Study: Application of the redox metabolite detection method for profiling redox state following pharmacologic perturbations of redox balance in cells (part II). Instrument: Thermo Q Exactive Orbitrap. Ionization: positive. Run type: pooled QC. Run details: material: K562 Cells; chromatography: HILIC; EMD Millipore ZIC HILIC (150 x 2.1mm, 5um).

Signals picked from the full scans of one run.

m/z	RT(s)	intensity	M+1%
462.145	224	1.5e5	-
663.021	224	1.3e5	-
91.054	224	1.2e5	-
842.659	224	1.1e5	-
430.947	224	1.0e5	-
875.917	227	8.2e5	-
199.026	227	7.7e5	-
502.039	227	4.4e5	30
111.493	227	2.4e5	-
868.885	227	2.2e5	-
748.611	227	1.7e5	-
198.127	227	1.2e5	-
610.183	227	1.1e5	-
420.331	229	1.1e6	21
131.034	229	2.1e5	-
630.047	229	1.8e5	-
488.357	229	1.3e5	-
125.071	229	1.3e5	-
454.924	229	1.1e5	-
403.304	229	9.0e4	-
111.091	229	8.4e4	-
151.111	229	5.4e4	-
446.009	231	1.0e6	16
449.968	231	9.5e5	23
688.216	231	8.8e5	-
428.951	231	4.9e5	-
158.154	231	2.7e5	-
747.572	231	1.4e5	-
481.210	231	1.4e5	-
814.685	231	1.1e5	-
76.356	231	8.7e4	-
227.175	231	8.7e4	-
76.355	231	7.9e4	-
286.175	231	7.8e4	-
312.227	231	7.5e4	-
338.104	233	5.3e5	13
104.070	233	3.6e5	-
227.102	233	2.4e5	-
268.103	233	2.3e5	-
151.096	233	1.1e5	-
285.132	233	1.0e5	-
197.128	235	4.5e5	-
459.974	235	1.5e5	-
240.142	235	1.5e5	-
172.152	235	9.0e4	-
334.944	235	8.7e4	-
141.138	235	8.0e4	-
176.070	235	7.6e4	-
491.981	237	4.4e5	-
841.947	237	3.3e5	-
157.170	237	2.9e5	-
689.213	237	2.9e5	-
421.959	237	2.5e5	-
128.070	237	1.4e5	-
721.590	237	1.2e5	-
189.123	237	1.1e5	-
91.054	237	1.0e5	-
245.149	237	8.7e4	-
90.659	237	6.4e4	-
257.112	239	2.3e5	-
313.175	239	1.5e5	-
264.143	239	1.3e5	-
158.081	239	1.2e5	-
325.142	239	1.2e5	-
159.117	239	1.0e5	-
83.775	239	8.6e4	-
116.070	239	8.2e4	-
172.060	241	4.6e5	-
138.102	241	4.2e5	-
214.090	241	3.5e5	-
435.938	241	2.7e5	-
436.932	241	2.4e5	-
74.060	241	1.5e5	-
119.085	241	1.3e5	-
143.154	241	1.2e5	-
251.077	244	7.0e5	-
137.045	244	6.6e5	-
818.927	244	2.4e5	-
488.357	244	1.5e5	-
205.086	244	1.4e5	-
179.106	244	8.7e4	-
100.112	244	8.3e4	-
272.112	246	1.7e5	-
257.076	246	1.0e5	-
308.279	246	5.2e4	-
112.050	248	3.1e5	-
258.108	248	2.6e5	-
167.081	248	2.5e5	-
177.127	248	1.5e5	-
576.408	248	1.3e5	-
444.031	250	8.8e5	24
158.117	250	1.8e5	-
122.096	252	1.3e5	-
215.139	252	9.7e4	-
194.117	252	8.2e4	-
336.022	254	1.0e6	-
415.037	254	4.8e5	-
512.140	254	1.5e5	-
215.102	256	3.2e5	-
155.081	256	2.4e5	-
331.001	258	2.0e5	-
163.133	258	1.3e5	-
414.058	261	4.5e5	-
137.059	261	3.1e5	-
186.076	261	2.7e5	-
414.925	261	1.6e5	-
298.113	261	1.5e5	-
240.142	261	1.3e5	-
116.107	261	1.2e5	-
733.554	263	2.0e5	-
313.142	263	1.6e5	-
199.169	263	1.3e5	-
152.056	265	1.4e5	-
380.963	267	6.0e5	-
813.971	267	3.3e5	-
180.065	267	3.0e5	-
412.859	267	2.4e5	-
139.123	267	1.7e5	-
146.117	267	1.7e5	-
331.002	267	1.7e5	-
103.625	267	1.3e5	-
415.160	269	1.8e5	-
90.547	269	1.8e5	-
90.546	269	1.6e5	-
90.107	269	1.2e5	-
168.011	271	2.5e5	-
420.316	271	2.4e5	-
356.278	271	1.8e5	-
350.986	273	3.5e5	-
89.995	273	3.0e5	-
328.138	273	2.2e5	-
812.976	275	9.6e5	-
89.997	275	3.9e5	-
115.063	275	3.4e5	-
166.072	275	2.6e5	-
536.165	275	2.3e5	-
73.617	275	1.1e5	-
220.128	277	8.6e5	-
414.058	277	6.9e5	-
98.023	277	2.9e5	-
143.081	277	1.7e5	-
90.055	280	4.5e5	-
220.203	280	2.3e5	-
103.751	280	1.5e5	-
396.979	282	1.1e6	-
103.500	282	8.3e5	-
221.115	282	6.3e5	-
364.988	282	3.4e5	-
227.084	284	1.0e6	-
180.076	284	5.7e5	-
91.053	284	5.5e5	-
120.085	286	1.0e6	-
229.154	286	7.4e5	-
394.015	286	6.9e5	-
215.138	286	6.9e5	-
120.076	286	6.7e5	-
114.037	286	4.9e5	-
410.173	286	4.4e5	-
138.066	286	3.9e5	-
174.058	286	3.7e5	-
128.053	286	3.2e5	-
336.108	286	2.9e5	-
400.971	286	2.4e5	-
88.278	286	2.2e5	-
263.121	286	2.1e5	-
81.017	286	1.8e5	-
118.065	288	1.0e6	-
426.204	288	7.1e5	-
289.055	288	6.2e5	-
121.078	288	5.9e5	-
107.049	288	5.9e5	-
128.101	288	4.6e5	-
789.618	288	3.8e5	-
77.038	288	2.9e5	-
111.081	288	2.6e5	-
272.112	288	2.3e5	-
298.114	288	2.0e5	-
175.110	290	8.8e5	-
167.083	290	8.5e5	-
88.076	290	5.2e5	-
319.019	290	4.5e5	-
190.086	290	3.4e5	-
132.065	290	2.6e5	-
536.165	290	2.4e5	-
121.065	290	2.3e5	-
143.081	290	2.2e5	-
120.115	290	2.1e5	-
172.097	290	1.8e5	-
120.088	290	1.7e5	-
308.117	290	1.1e5	-
86.060	292	8.4e5	-
758.567	292	3.7e5	-
338.034	292	2.7e5	-
703.573	292	2.5e5	-
255.097	292	2.3e5	-
189.123	292	1.9e5	-
384.031	292	1.5e5	-
594.029	292	1.3e5	-
90.658	292	1.0e5	-
166.096	294	3.1e5	-
126.022	294	2.9e5	-
302.123	294	2.2e5	-
818.929	294	2.0e5	-
447.973	294	1.3e5	-
380.964	294	8.1e4	-
732.552	297	7.4e5	41
200.091	297	3.8e5	-
138.102	297	3.6e5	-
125.090	297	3.1e5	-
346.160	297	2.0e5	-
391.283	297	1.9e5	-
168.032	297	1.8e5	-
291.126	297	1.7e5	-
381.110	297	1.7e5	-
192.086	297	1.6e5	-
759.570	297	1.6e5	-
448.362	297	1.6e5	-
610.182	297	1.1e5	-
746.567	297	1.1e5	-
190.014	297	1.0e5	-
276.143	299	7.1e5	-
762.590	299	4.8e5	-
156.065	299	4.4e5	-
395.126	299	3.5e5	-
734.567	299	3.3e5	-
491.982	299	2.9e5	23
345.086	299	2.8e5	-
90.548	299	2.6e5	-
459.974	299	2.2e5	-
364.988	299	2.1e5	-
351.010	299	1.9e5	-
174.076	299	1.9e5	-
157.133	299	1.8e5	-
813.682	299	1.6e5	-
143.154	299	1.6e5	-
704.576	299	1.2e5	-
830.903	299	1.1e5	-
557.009	299	1.0e5	-
383.217	299	1.0e5	-
438.378	299	8.8e4	-
436.341	299	8.4e4	-
74.098	299	8.1e4	-
115.069	299	8.0e4	-
90.659	299	7.9e4	-
748.611	299	7.4e4	-
774.633	299	7.4e4	-
214.099	299	6.4e4	-
144.065	301	5.9e5	-
182.048	301	2.9e5	-
139.098	301	2.3e5	-
200.176	301	2.3e5	-
90.546	301	2.2e5	-
313.175	301	1.9e5	-
444.031	301	1.9e5	-
240.142	301	1.9e5	-
367.005	301	1.8e5	-
161.038	301	1.7e5	-
475.952	301	1.4e5	-
437.934	301	9.0e4	-
178.122	301	8.1e4	-
784.581	301	7.8e4	-
158.081	301	7.8e4	-
125.084	301	7.3e4	-
242.099	301	6.6e4	-
330.008	301	6.6e4	-
706.536	303	2.1e5	48
440.267	303	1.6e5	-
339.344	303	1.6e5	-
874.898	303	1.0e5	-
396.130	303	6.4e4	-
201.087	305	3.3e5	-
382.033	305	1.8e5	-
218.102	305	1.5e5	-
263.159	305	1.1e5	-
142.122	305	6.1e4	-
436.931	307	4.4e5	-
440.184	307	2.5e5	-
148.060	307	2.4e5	-
251.185	307	1.3e5	-
252.997	307	9.3e4	-
312.227	307	8.0e4	-
350.326	307	7.1e4	-
290.134	307	4.9e4	-
178.086	309	4.2e5	-
139.123	309	2.6e5	-
431.383	309	1.8e5	-
188.091	309	1.5e5	-
325.142	309	1.1e5	-
358.233	309	8.7e4	-
127.123	309	7.9e4	-
147.091	309	7.8e4	-
207.174	309	7.1e4	-
283.174	309	5.6e4	-
262.164	311	6.0e5	-
301.048	311	5.1e5	-
427.073	311	2.7e5	-
146.980	311	1.7e5	-
426.169	311	1.2e5	-
285.199	311	1.2e5	-
340.267	311	1.1e5	-
176.092	311	1.0e5	-
383.399	311	9.3e4	-
560.469	311	8.2e4	-
415.211	311	7.2e4	-
144.138	311	7.2e4	-
330.059	314	1.5e5	-
120.065	314	1.3e5	-
854.884	314	7.5e4	-
372.065	314	7.3e4	-
87.100	316	1.1e6	-
132.096	316	5.2e5	-
631.050	316	2.3e5	-
137.046	316	1.6e5	-
123.091	316	1.4e5	-
839.913	316	1.3e5	-
125.036	316	1.2e5	-
235.169	316	1.1e5	-
234.185	316	9.6e4	-
164.044	316	9.0e4	-
172.169	316	8.9e4	-
217.154	316	8.6e4	-
282.221	316	7.1e4	-
132.096	318	9.6e5	-
148.097	318	4.1e5	-
228.195	318	2.7e5	-
158.154	318	2.5e5	-
210.196	318	2.0e5	-
132.094	318	1.6e5	-
560.045	318	1.5e5	-
735.570	318	1.4e5	-
120.044	318	1.3e5	-
537.165	318	1.3e5	-
208.063	318	1.3e5	-
183.113	318	1.2e5	-
784.582	318	1.2e5	-
620.435	318	1.1e5	-
273.156	318	1.1e5	-
159.149	318	1.1e5	-
263.168	318	9.9e4	-
482.404	318	8.5e4	-
235.080	318	8.4e4	-
358.295	318	6.8e4	-
369.212	318	5.9e4	-
630.048	320	9.1e5	-
271.038	320	5.2e5	14
245.149	320	5.1e5	-
258.108	320	5.0e5	-
746.603	320	4.6e5	-
136.076	320	3.8e5	-
146.060	320	3.0e5	-
132.061	320	2.9e5	-
852.887	320	2.7e5	42
217.097	320	2.6e5	-
177.127	320	2.6e5	-
113.107	320	2.0e5	-
244.190	320	2.0e5	-
142.069	320	1.9e5	-
154.044	320	1.8e5	-
83.060	320	1.7e5	-
242.113	320	1.7e5	-
122.096	320	1.6e5	-
237.196	320	1.6e5	-
163.086	320	1.6e5	-
469.435	320	1.6e5	-
488.357	320	1.5e5	-
421.334	320	1.5e5	-
151.096	320	1.4e5	-
132.089	320	1.2e5	-
142.086	320	1.2e5	-
159.117	320	1.2e5	-
172.060	320	1.1e5	-
227.175	320	1.1e5	-
205.086	320	1.1e5	-
84.509	320	9.7e4	-
139.050	320	9.6e4	-
763.595	320	9.5e4	-
167.154	320	8.8e4	-
140.070	320	8.7e4	-
212.212	320	7.1e4	-
332.145	320	6.2e4	-
92.989	320	4.8e4	-
144.102	322	1.1e6	-
370.233	322	1.0e6	22
203.102	322	1.0e6	-
202.180	322	7.9e5	-
134.106	322	7.4e5	-
788.614	322	6.9e5	-
92.110	322	6.6e5	-
133.099	322	5.3e5	-
111.055	322	5.1e5	-
787.602	322	4.4e5	-
782.959	322	3.8e5	39
126.066	322	3.7e5	-
186.076	322	3.7e5	-
134.108	322	3.7e5	-
187.107	322	3.5e5	-
129.066	322	3.4e5	-
332.330	322	2.9e5	-
194.117	322	2.7e5	-
386.988	322	2.5e5	-
